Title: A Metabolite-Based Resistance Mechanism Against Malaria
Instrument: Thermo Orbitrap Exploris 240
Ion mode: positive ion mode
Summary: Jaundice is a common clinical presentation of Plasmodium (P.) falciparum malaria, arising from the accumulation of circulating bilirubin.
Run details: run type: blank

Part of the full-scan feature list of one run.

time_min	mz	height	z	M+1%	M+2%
0.98	192.1591	4.2e4	-	-	-
0.98	199.1563	3.4e4	-	-	-
0.98	124.0867	3.1e4	-	-	-
0.98	228.0072	2.8e4	-	-	-
0.98	174.9564	2.8e4	-	-	-
0.98	87.0915	2.7e4	-	-	-
0.98	216.9808	2.6e4	-	-	-
0.98	285.9082	2.5e4	-	-	-
0.98	324.8826	2.4e4	-	-	-
0.98	113.0707	2.3e4	-	-	-
0.98	335.9090	2.0e4	-	-	-
0.98	72.0443	2.0e4	-	-	-
0.98	126.0547	1.9e4	-	-	-
0.98	101.1071	1.8e4	-	-	-
0.98	384.7715	1.5e4	-	-	-
0.98	90.9764	1.4e4	-	-	-
0.99	221.1695	6.3e4	2	30	-
0.99	139.0500	4.4e4	-	-	-
0.99	145.1333	3.5e4	-	-	-
0.99	84.0442	3.5e4	-	-	-
0.99	75.0551	2.4e4	-	-	-
0.99	128.0704	2.4e4	-	-	-
0.99	354.9314	1.8e4	-	-	-
0.99	120.1017	1.4e4	-	-	-
0.99	202.9733	1.4e4	-	-	-
0.99	79.9895	1.2e4	-	-	-
1.01	172.9767	4.2e4	-	-	-
1.01	217.0851	2.8e4	-	-	-
1.01	485.3577	2.5e4	-	-	-
1.01	99.0551	2.4e4	-	-	-
1.01	268.1037	2.0e4	-	-	-
1.01	201.9753	2.0e4	-	-	-
1.01	394.3422	1.7e4	-	-	-
1.01	132.0653	1.5e4	-	-	-
1.01	215.9829	1.0e4	-	-	-
1.03	117.1020	3.4e4	-	-	-
1.03	152.0704	2.7e4	-	-	-
1.03	284.9103	1.5e4	-	-	-
1.03	722.5074	1.5e4	-	-	-
1.03	184.0965	9.7e3	-	-	-
1.04	123.1028	1.5e4	-	-	-
1.04	146.0809	1.4e4	-	-	-
1.04	177.9513	1.4e4	-	-	-
1.04	272.2329	1.0e4	-	-	-
1.04	233.9128	1.0e4	-	-	-
1.06	371.3149	1.8e4	-	-	-
1.06	127.0725	1.5e4	-	-	-
1.09	240.1610	6.0e4	-	-	-
1.09	388.3164	5.0e4	-	-	-
1.09	231.0836	1.3e4	-	-	-
1.10	97.0394	1.7e4	-	-	-
1.10	89.1071	1.7e4	-	-	-
1.12	96.0442	2.6e4	-	-	-
1.12	102.0547	1.0e4	-	-	-
1.13	374.3008	4.1e4	1	26	-
1.13	707.4898	1.9e4	-	-	-
1.13	299.1823	1.2e4	-	-	-
1.16	416.3728	3.0e4	-	-	-
1.18	200.1835	1.9e4	-	-	-
1.18	80.9476	1.7e4	-	-	-
1.18	389.3198	1.1e4	-	-	-
1.18	524.8620	1.1e4	-	-	-
1.19	273.2533	4.0e4	-	-	-
1.19	263.0812	1.1e4	-	-	-
1.19	158.1649	1.0e4	-	-	-
1.21	239.1642	1.7e4	-	-	-
1.21	200.2006	1.0e4	-	-	-
1.22	217.1907	3.3e4	-	-	-
1.22	332.3169	2.5e4	-	-	-
1.22	431.3837	1.7e4	-	-	-
1.22	96.9216	1.4e4	-	-	-
1.22	392.3365	1.2e4	-	-	-
1.22	312.2528	1.2e4	-	-	-
1.22	327.0076	1.1e4	-	-	-
1.22	344.2790	1.1e4	-	-	-
1.22	75.0439	1.1e4	-	-	-
1.22	145.1697	9.8e3	-	-	-
1.24	115.1227	6.4e4	-	-	-
1.24	107.9666	2.2e4	-	-	-
1.24	89.0788	1.3e4	-	-	-
1.24	379.3605	1.1e4	-	-	-
1.24	183.0778	1.1e4	-	-	-
1.24	163.1326	1.0e4	-	-	-
1.26	184.1805	2.4e4	-	-	-
1.26	322.1854	2.3e4	-	-	-
1.26	358.2947	2.0e4	-	-	-
1.26	206.9136	1.9e4	-	-	-
1.26	123.9405	1.6e4	-	-	-
1.26	182.1649	1.2e4	-	-	-
1.26	268.2267	1.2e4	-	-	-
1.26	357.3108	1.2e4	-	-	-
1.26	304.3106	1.1e4	-	-	-
1.26	350.2896	1.0e4	-	-	-
1.26	335.2785	9.9e3	-	-	-
1.27	316.2477	2.0e4	-	-	-
1.27	327.3809	1.4e4	-	-	-
1.27	198.1849	1.3e4	-	-	-
1.27	117.1384	1.1e4	-	-	-
1.27	153.0907	1.1e4	-	-	-
1.27	262.0733	1.1e4	-	-	-
